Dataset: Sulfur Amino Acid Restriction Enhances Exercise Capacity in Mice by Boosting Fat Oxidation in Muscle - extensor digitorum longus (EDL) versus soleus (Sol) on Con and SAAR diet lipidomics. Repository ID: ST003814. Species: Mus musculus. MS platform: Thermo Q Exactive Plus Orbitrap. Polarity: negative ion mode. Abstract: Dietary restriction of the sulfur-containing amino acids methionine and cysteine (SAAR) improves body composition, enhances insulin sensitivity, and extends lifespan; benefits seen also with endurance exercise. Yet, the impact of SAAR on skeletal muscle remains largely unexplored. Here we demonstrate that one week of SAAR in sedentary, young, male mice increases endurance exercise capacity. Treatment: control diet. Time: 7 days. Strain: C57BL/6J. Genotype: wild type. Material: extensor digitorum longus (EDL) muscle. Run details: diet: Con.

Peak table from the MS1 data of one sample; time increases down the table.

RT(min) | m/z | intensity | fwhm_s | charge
6.66 | 501.308 | 5.0e5 | 44 | -
6.66 | 809.380 | 5.0e5 | 19 | -
6.66 | 379.176 | 4.9e5 | 26 | -
6.66 | 395.208 | 4.9e5 | 51 | -
6.66 | 749.397 | 4.8e5 | 22 | -
6.66 | 328.221 | 4.7e5 | 19 | -
6.66 | 669.291 | 4.4e5 | 21 | -
6.66 | 571.272 | 4.4e5 | 22 | -
6.66 | 793.423 | 4.4e5 | 37 | -
6.66 | 867.460 | 3.6e5 | 31 | -
6.69 | 663.360 | 1.3e6 | 25 | 1
6.69 | 619.296 | 9.7e5 | 26 | -
6.69 | 633.312 | 8.8e5 | 24 | -
6.69 | 515.286 | 8.8e5 | 30 | -
6.69 | 525.211 | 8.8e5 | 22 | -
6.69 | 445.245 | 8.7e5 | 32 | -
6.69 | 739.375 | 8.6e5 | 26 | -
6.69 | 751.376 | 8.5e5 | 24 | -
6.69 | 811.434 | 8.5e5 | 25 | 1
6.69 | 589.286 | 8.1e5 | 25 | -
6.69 | 457.281 | 8.1e5 | 25 | -
6.69 | 413.255 | 8.1e5 | 37 | -
6.69 | 735.381 | 7.9e5 | 24 | -
6.69 | 301.166 | 7.7e5 | 17 | -
6.69 | 441.250 | 7.6e5 | 33 | -
6.69 | 363.182 | 7.5e5 | 33 | -
6.69 | 367.213 | 7.3e5 | 58 | -
6.69 | 885.471 | 7.0e5 | 17 | -
6.69 | 513.270 | 6.9e5 | 28 | -
6.69 | 499.292 | 6.5e5 | 32 | -
6.69 | 705.371 | 6.1e5 | 26 | -
6.69 | 603.337 | 6.0e5 | 26 | -
6.69 | 793.385 | 5.7e5 | 14 | -
6.69 | 485.276 | 5.7e5 | 33 | -
6.69 | 765.392 | 5.7e5 | 30 | -
6.69 | 631.333 | 5.3e5 | 32 | -
6.69 | 899.448 | 5.3e5 | 15 | -
6.69 | 303.124 | 5.2e5 | 8 | -
6.69 | 557.296 | 5.1e5 | 19 | -
6.69 | 309.135 | 4.8e5 | 21 | -
6.69 | 315.124 | 4.7e5 | 6 | -
6.69 | 668.315 | 4.7e5 | 15 | -
6.69 | 716.335 | 4.6e5 | 18 | -
6.69 | 437.195 | 4.4e5 | 8 | -
6.69 | 479.240 | 4.4e5 | 12 | -
6.71 | 511.232 | 1.5e6 | 21 | 1
6.71 | 575.307 | 1.4e6 | 25 | 1
6.71 | 509.216 | 1.2e6 | 17 | -
6.71 | 589.323 | 1.1e6 | 22 | 1
6.71 | 496.204 | 1.1e6 | 8 | -
6.71 | 789.367 | 9.3e5 | 18 | -
6.71 | 647.328 | 9.0e5 | 25 | -
6.71 | 397.223 | 7.4e5 | 36 | -
6.71 | 573.291 | 7.3e5 | 32 | -
6.71 | 643.310 | 7.1e5 | 24 | -
6.71 | 825.412 | 6.9e5 | 24 | -
6.71 | 455.265 | 6.8e5 | 33 | -
6.71 | 679.318 | 6.6e5 | 30 | -
6.71 | 811.396 | 6.3e5 | 19 | -
6.71 | 645.310 | 6.1e5 | 19 | -
6.71 | 753.354 | 6.1e5 | 15 | -
6.71 | 739.411 | 5.6e5 | 12 | -
6.71 | 791.368 | 5.5e5 | 12 | -
6.71 | 601.321 | 5.3e5 | 28 | -
6.71 | 771.360 | 5.2e5 | 21 | -
6.71 | 527.285 | 5.0e5 | 18 | -
6.71 | 401.255 | 4.6e5 | 49 | -
6.71 | 259.816 | 4.4e5 | 29 | -
6.71 | 497.275 | 4.2e5 | 22 | -
6.73 | 311.187 | 1.3e6 | 33 | -
6.73 | 603.300 | 9.1e5 | 26 | -
6.73 | 315.181 | 6.8e5 | 40 | -
6.73 | 863.402 | 6.7e5 | 14 | -
6.73 | 219.175 | 6.6e5 | 14 | -
6.73 | 758.346 | 6.1e5 | 8 | -
6.73 | 773.373 | 5.8e5 | 18 | -
6.73 | 719.385 | 5.6e5 | 22 | -
6.73 | 665.374 | 5.6e5 | 26 | -
6.73 | 349.130 | 5.1e5 | 12 | -
6.73 | 538.250 | 5.0e5 | 15 | -
6.73 | 333.171 | 5.0e5 | 57 | -
6.73 | 270.179 | 4.8e5 | 8 | -
6.73 | 594.278 | 4.5e5 | 10 | -
6.73 | 439.234 | 4.4e5 | 32 | -
6.73 | 543.317 | 3.9e5 | 28 | -
6.73 | 415.271 | 3.9e5 | 36 | -
6.73 | 531.317 | 3.3e5 | 26 | -
6.75 | 715.332 | 1.3e6 | 19 | -
6.75 | 295.191 | 1.2e6 | 22 | -
6.75 | 737.360 | 8.5e5 | 22 | -
6.75 | 381.228 | 8.2e5 | 32 | -
6.75 | 622.316 | 8.0e5 | 36 | -
6.75 | 591.338 | 7.1e5 | 32 | -
6.75 | 439.270 | 6.5e5 | 39 | -
6.75 | 471.296 | 5.2e5 | 42 | -
6.75 | 453.286 | 5.2e5 | 21 | -
6.75 | 513.307 | 4.9e5 | 32 | -
6.75 | 571.311 | 4.8e5 | 30 | -
6.75 | 483.296 | 4.8e5 | 44 | -
6.75 | 425.255 | 4.5e5 | 36 | -
6.75 | 265.144 | 4.3e5 | 10 | -
6.78 | 323.187 | 1.4e6 | 18 | -
6.78 | 329.140 | 1.1e6 | 11 | -
6.78 | 385.260 | 9.8e5 | 40 | -
6.78 | 371.244 | 8.2e5 | 30 | -
6.78 | 684.309 | 6.1e5 | 22 | -
6.78 | 626.267 | 5.9e5 | 17 | -
6.78 | 469.281 | 5.4e5 | 44 | -
6.78 | 247.032 | 5.4e5 | 24 | -
6.78 | 244.164 | 5.2e5 | 14 | -
6.78 | 347.144 | 4.4e5 | 7 | -
6.78 | 557.333 | 3.8e5 | 24 | -
6.80 | 477.250 | 1.3e6 | 15 | -
6.80 | 883.455 | 5.8e5 | 25 | -
6.80 | 387.239 | 3.8e5 | 14 | -
6.80 | 379.213 | 3.4e5 | 28 | -
6.80 | 665.302 | 3.2e5 | 6 | -
6.82 | 315.218 | 1.2e6 | 21 | -
6.82 | 427.270 | 7.3e5 | 46 | -
6.82 | 237.150 | 4.9e5 | 43 | -
6.82 | 957.492 | 4.4e5 | 17 | -
6.82 | 365.233 | 4.3e5 | 64 | -
6.82 | 271.171 | 3.2e5 | 8 | -
6.82 | 326.206 | 3.0e5 | 29 | -
6.82 | 941.499 | 3.0e5 | 15 | -
6.82 | 621.348 | 2.6e5 | 22 | -
6.85 | 277.181 | 1.4e6 | 31 | -
6.85 | 375.181 | 1.2e6 | 17 | 1
6.85 | 249.186 | 1.0e6 | 11 | -
6.85 | 367.249 | 9.9e5 | 32 | -
6.85 | 369.228 | 8.4e5 | 40 | -
6.85 | 329.197 | 3.8e5 | 29 | -
6.85 | 467.265 | 2.5e5 | 22 | -
6.85 | 341.140 | 2.2e5 | 8 | -
6.87 | 221.118 | 8.6e5 | 11 | -
6.87 | 233.118 | 5.3e5 | 10 | -
6.87 | 443.302 | 3.9e5 | 46 | -
6.87 | 391.175 | 3.8e5 | 13 | -
6.87 | 279.124 | 3.1e5 | 14 | -
6.87 | 445.282 | 2.8e5 | 18 | -
6.89 | 231.175 | 5.2e5 | 15 | -
6.89 | 575.343 | 3.2e5 | 10 | -
6.89 | 373.260 | 2.5e5 | 29 | -
6.92 | 247.170 | 8.4e5 | 25 | -
6.92 | 251.129 | 8.3e5 | 39 | -
6.92 | 361.166 | 6.0e5 | 21 | -
6.92 | 363.146 | 4.7e5 | 10 | -
6.92 | 485.312 | 4.5e5 | 46 | -
6.92 | 497.312 | 4.4e5 | 49 | -
6.92 | 261.150 | 3.6e5 | 32 | -
6.92 | 313.218 | 2.8e5 | 51 | -
6.92 | 377.125 | 2.6e5 | 7 | -
6.92 | 461.277 | 2.3e5 | 13 | -
6.94 | 223.028 | 9.2e5 | 19 | -
6.94 | 247.134 | 5.3e5 | 13 | -
6.94 | 239.060 | 2.7e5 | 11 | -
6.94 | 371.186 | 2.3e5 | 6 | -
6.96 | 335.187 | 9.8e5 | 44 | 1
6.96 | 239.165 | 7.9e5 | 40 | -
6.96 | 315.160 | 6.7e5 | 18 | -
6.96 | 368.253 | 2.4e5 | 13 | -
6.99 | 347.187 | 1.3e6 | 50 | 1
6.99 | 308.159 | 3.1e5 | 14 | -
6.99 | 331.156 | 2.3e5 | 11 | -
6.99 | 267.124 | 2.2e5 | 11 | -
7.01 | 555.354 | 2.9e5 | 39 | -
7.01 | 533.313 | 2.3e5 | 6 | -
7.01 | 428.301 | 1.6e5 | 10 | -
7.03 | 441.286 | 1.0e6 | 36 | 1
7.03 | 399.275 | 9.4e5 | 46 | -
7.03 | 321.132 | 7.4e5 | 10 | -
7.03 | 295.182 | 3.6e5 | 25 | -
7.03 | 423.275 | 3.3e5 | 51 | -
7.03 | 495.296 | 2.3e5 | 26 | -
7.06 | 361.179 | 2.3e5 | 8 | -
7.08 | 425.291 | 6.8e5 | 54 | -
7.08 | 467.302 | 3.5e5 | 56 | -
7.08 | 495.259 | 3.3e5 | 15 | -
7.08 | 339.145 | 2.8e5 | 26 | -
7.08 | 733.366 | 1.6e5 | 8 | -
7.08 | 777.428 | 1.5e5 | 18 | -
7.10 | 243.197 | 1.3e6 | 19 | 1
7.10 | 207.103 | 1.1e6 | 17 | -
7.10 | 397.260 | 8.5e5 | 53 | -
7.10 | 275.165 | 2.8e5 | 17 | -
7.13 | 261.113 | 5.3e5 | 12 | -
7.13 | 389.161 | 5.1e5 | 10 | -
7.13 | 535.343 | 4.9e5 | 26 | -
7.13 | 629.408 | 3.4e5 | 6 | -
7.13 | 433.219 | 3.3e5 | 7 | -
7.13 | 541.338 | 2.9e5 | 58 | -
7.13 | 215.129 | 2.9e5 | 14 | -
7.13 | 305.140 | 2.4e5 | 14 | -
7.13 | 509.312 | 1.8e5 | 33 | -
7.15 | 401.302 | 1.0e6 | 10 | -
7.15 | 417.226 | 9.9e5 | 12 | 1
7.15 | 431.220 | 7.7e5 | 10 | -
7.15 | 671.454 | 5.6e5 | 8 | 1
7.15 | 500.058 | 5.5e5 | 12 | -
7.15 | 331.249 | 4.3e5 | 18 | -
7.15 | 329.153 | 4.2e5 | 25 | -
7.15 | 287.129 | 4.0e5 | 10 | -
7.15 | 207.175 | 3.7e5 | 8 | -
7.15 | 211.053 | 3.2e5 | 8 | -
7.15 | 283.138 | 2.8e5 | 14 | -
7.15 | 343.155 | 2.8e5 | 25 | -
7.15 | 529.338 | 2.5e5 | 50 | -
7.15 | 543.354 | 2.5e5 | 39 | -
7.15 | 331.132 | 2.5e5 | 6 | -
7.15 | 363.218 | 2.5e5 | 78 | -
7.15 | 835.432 | 2.2e5 | 17 | -
7.15 | 301.145 | 1.9e5 | 32 | -
7.15 | 345.228 | 1.8e5 | 25 | -
7.15 | 347.199 | 1.5e5 | 7 | -
7.17 | 337.202 | 1.1e6 | 19 | 1
7.17 | 220.147 | 7.4e5 | 12 | -
7.17 | 501.270 | 6.8e5 | 11 | -
7.17 | 235.170 | 6.7e5 | 19 | -
7.17 | 457.200 | 6.5e5 | 8 | -
7.17 | 411.275 | 5.6e5 | 44 | -
7.17 | 499.328 | 5.0e5 | 46 | -
7.17 | 591.427 | 4.6e5 | 7 | -
7.17 | 429.286 | 4.0e5 | 47 | -
7.17 | 309.154 | 4.0e5 | 12 | -
7.17 | 254.119 | 2.9e5 | 8 | -
7.17 | 400.279 | 2.6e5 | 31 | -
7.17 | 387.275 | 2.6e5 | 47 | -
7.17 | 201.150 | 2.4e5 | 36 | -
7.17 | 487.328 | 2.3e5 | 36 | -
7.17 | 426.294 | 2.2e5 | 49 | -
7.17 | 405.241 | 2.2e5 | 6 | -
7.17 | 557.370 | 2.2e5 | 39 | -
7.17 | 545.333 | 1.8e5 | 38 | -
7.17 | 501.344 | 1.7e5 | 58 | -
7.17 | 387.194 | 1.7e5 | 7 | -
7.19 | 329.233 | 1.3e6 | 38 | 1
7.19 | 291.160 | 1.2e6 | 17 | 1
7.19 | 319.192 | 1.0e6 | 36 | 1
7.19 | 289.145 | 6.6e5 | 21 | -
7.19 | 381.264 | 5.2e5 | 100 | -
7.19 | 393.228 | 4.4e5 | 63 | -
7.19 | 317.176 | 4.1e5 | 61 | -
7.19 | 367.177 | 3.7e5 | 14 | -
7.19 | 299.087 | 3.5e5 | 7 | -
7.19 | 239.075 | 3.2e5 | 10 | -
7.19 | 401.291 | 2.9e5 | 26 | -
7.19 | 535.310 | 2.7e5 | 26 | -
7.19 | 475.284 | 2.5e5 | 8 | -
7.19 | 343.132 | 2.2e5 | 17 | -
7.19 | 613.358 | 1.9e5 | 14 | -
7.19 | 421.258 | 1.8e5 | 8 | -
7.19 | 519.311 | 1.5e5 | 6 | -
7.22 | 309.207 | 1.1e6 | 31 | 1
7.22 | 347.244 | 5.7e5 | 18 | -
7.22 | 281.139 | 5.7e5 | 11 | -
7.22 | 469.317 | 5.6e5 | 50 | -
7.22 | 471.333 | 4.1e5 | 54 | -
7.22 | 347.151 | 3.8e5 | 14 | -
7.22 | 445.199 | 3.6e5 | 10 | -
7.22 | 511.328 | 3.3e5 | 53 | -
7.22 | 525.343 | 3.3e5 | 54 | -
7.22 | 379.202 | 3.1e5 | 6 | -
7.22 | 401.197 | 2.9e5 | 8 | -
7.22 | 249.113 | 2.6e5 | 26 | -
7.22 | 366.200 | 1.6e5 | 21 | -
7.24 | 251.202 | 1.2e6 | 12 | 1
7.24 | 455.302 | 6.4e5 | 47 | 1
7.24 | 423.236 | 3.8e5 | 28 | -
7.24 | 263.129 | 3.5e5 | 42 | -
7.24 | 409.260 | 3.1e5 | 46 | -
7.24 | 454.317 | 2.6e5 | 8 | -
7.24 | 481.177 | 2.6e5 | 8 | -
7.24 | 361.202 | 2.4e5 | 38 | -
7.24 | 569.370 | 2.3e5 | 46 | -
7.24 | 379.157 | 2.1e5 | 12 | -
7.24 | 567.355 | 1.7e5 | 35 | -
7.26 | 457.317 | 5.3e5 | 39 | -
7.26 | 467.244 | 2.6e5 | 10 | -
7.26 | 403.176 | 2.2e5 | 7 | -
7.26 | 415.211 | 2.2e5 | 36 | -
7.26 | 496.046 | 2.1e5 | 14 | -
7.26 | 257.095 | 2.1e5 | 7 | -
7.26 | 494.049 | 2.0e5 | 15 | -
7.29 | 705.408 | 2.0e5 | 14 | -
7.31 | 363.114 | 1.1e6 | 11 | 1
7.31 | 277.145 | 9.4e5 | 25 | -
7.31 | 329.270 | 4.9e5 | 17 | -
7.31 | 661.382 | 3.0e5 | 10 | -
7.31 | 235.098 | 2.7e5 | 14 | -
7.31 | 470.321 | 1.7e5 | 32 | -
7.31 | 537.342 | 1.5e5 | 31 | -
7.33 | 343.249 | 1.3e6 | 24 | 1
7.33 | 427.307 | 9.5e5 | 33 | 1
7.33 | 369.183 | 4.3e5 | 36 | -
7.33 | 275.169 | 3.7e5 | 18 | -
7.33 | 324.226 | 3.6e5 | 25 | -
7.33 | 495.333 | 3.1e5 | 53 | -
7.33 | 419.243 | 3.1e5 | 24 | -
7.33 | 339.244 | 2.9e5 | 14 | -
7.33 | 437.254 | 2.7e5 | 35 | -
7.33 | 583.348 | 2.0e5 | 15 | -
7.33 | 386.328 | 1.7e5 | 7 | -
7.33 | 368.253 | 1.5e5 | 35 | -
7.36 | 345.207 | 1.3e6 | 11 | 1
7.36 | 529.305 | 8.8e5 | 13 | 1
7.36 | 379.108 | 8.0e5 | 10 | -
7.36 | 403.153 | 7.4e5 | 10 | -
7.36 | 573.331 | 6.6e5 | 13 | 1
7.36 | 381.105 | 5.2e5 | 10 | -
7.36 | 617.357 | 4.3e5 | 13 | -
7.36 | 701.331 | 2.8e5 | 13 | -
7.36 | 405.149 | 2.5e5 | 6 | -
7.36 | 335.026 | 1.8e5 | 22 | -
7.38 | 595.386 | 1.5e5 | 17 | -
7.40 | 357.265 | 1.2e6 | 14 | 1
7.40 | 485.279 | 1.1e6 | 13 | 1
7.40 | 305.176 | 4.5e5 | 28 | -
7.40 | 430.317 | 4.5e5 | 11 | -
7.40 | 245.095 | 3.3e5 | 11 | -
7.40 | 407.243 | 2.1e5 | 39 | -
7.40 | 429.322 | 2.1e5 | 49 | -
7.40 | 361.215 | 1.9e5 | 7 | -
7.40 | 418.230 | 1.9e5 | 10 | -
7.40 | 293.162 | 1.6e5 | 10 | -
7.40 | 500.077 | 1.5e5 | 7 | -
7.40 | 507.332 | 1.4e5 | 13 | -
7.43 | 413.291 | 1.3e6 | 14 | 1
7.43 | 343.213 | 8.1e5 | 78 | -
7.43 | 235.134 | 7.0e5 | 10 | -
7.43 | 307.192 | 6.7e5 | 69 | 1
7.43 | 234.126 | 4.0e5 | 8 | -
7.43 | 513.343 | 4.0e5 | 54 | -
7.43 | 327.160 | 3.7e5 | 17 | -
7.43 | 527.359 | 3.7e5 | 49 | -
7.43 | 485.349 | 3.6e5 | 58 | -
7.43 | 498.343 | 3.3e5 | 10 | -
7.43 | 407.280 | 3.1e5 | 25 | -
7.43 | 373.214 | 2.9e5 | 19 | -
7.43 | 451.306 | 2.9e5 | 47 | -
7.43 | 539.359 | 2.8e5 | 58 | -
7.43 | 509.348 | 2.7e5 | 43 | -
7.43 | 415.307 | 2.7e5 | 31 | -
7.43 | 583.385 | 2.2e5 | 36 | -
7.43 | 287.202 | 2.0e5 | 22 | -
7.43 | 494.030 | 2.0e5 | 8 | -
7.43 | 350.242 | 1.9e5 | 15 | -
7.43 | 515.359 | 1.9e5 | 42 | -
7.43 | 369.127 | 1.8e5 | 10 | -
7.43 | 571.386 | 1.7e5 | 57 | -
7.43 | 489.249 | 1.7e5 | 13 | -
7.43 | 492.033 | 1.7e5 | 10 | -
7.43 | 585.401 | 1.6e5 | 28 | -
7.43 | 343.285 | 1.5e5 | 13 | -
7.43 | 407.208 | 1.4e5 | 10 | -
7.45 | 251.129 | 8.8e5 | 11 | -
7.45 | 441.322 | 8.5e5 | 40 | 1
7.45 | 337.166 | 2.4e5 | 14 | -
7.45 | 433.236 | 2.4e5 | 11 | -
7.45 | 391.285 | 2.2e5 | 28 | -
7.45 | 597.401 | 2.0e5 | 47 | -
7.45 | 449.254 | 1.4e5 | 11 | -
7.45 | 615.375 | 1.4e5 | 15 | -
7.47 | 409.296 | 8.6e5 | 21 | 1
7.47 | 459.231 | 5.4e5 | 26 | 1
7.47 | 474.343 | 4.5e5 | 14 | 1
7.47 | 761.393 | 2.8e5 | 13 | -
7.47 | 393.171 | 2.7e5 | 21 | -
7.47 | 415.234 | 1.7e5 | 11 | -
7.47 | 254.148 | 1.7e5 | 8 | -
7.47 | 611.417 | 1.5e5 | 22 | -
7.50 | 329.176 | 1.2e6 | 18 | 1
7.50 | 232.110 | 1.2e6 | 10 | -
7.50 | 233.118 | 8.0e5 | 11 | -
7.50 | 343.155 | 6.1e5 | 10 | -
7.50 | 322.211 | 2.6e5 | 56 | -
7.50 | 283.170 | 2.2e5 | 15 | -
7.50 | 465.285 | 1.8e5 | 49 | -
7.50 | 415.166 | 1.4e5 | 6 | -
7.52 | 433.140 | 1.4e6 | 22 | 1
7.52 | 277.217 | 8.3e5 | 14 | 1
7.52 | 273.150 | 5.2e5 | 10 | -
7.52 | 341.212 | 4.3e5 | 13 | -
7.52 | 451.270 | 3.2e5 | 17 | -
7.52 | 480.332 | 2.5e5 | 10 | -
7.52 | 223.170 | 2.1e5 | 10 | -
7.52 | 221.118 | 1.5e5 | 18 | -
7.54 | 343.228 | 1.3e6 | 10 | 1
7.54 | 232.098 | 3.4e5 | 10 | -
7.54 | 382.269 | 1.5e5 | 18 | -
7.57 | 231.139 | 1.3e6 | 10 | 1
7.57 | 483.333 | 8.6e5 | 28 | 1
7.57 | 215.165 | 7.0e5 | 17 | -
7.57 | 395.280 | 4.2e5 | 57 | -
7.57 | 423.312 | 4.2e5 | 50 | 1
7.57 | 309.150 | 3.4e5 | 10 | -
7.57 | 437.291 | 2.5e5 | 47 | -
7.57 | 319.155 | 2.1e5 | 18 | -
7.57 | 205.123 | 1.9e5 | 17 | -
7.59 | 429.334 | 1.1e6 | 14 | -
7.59 | 439.306 | 7.3e5 | 46 | 1
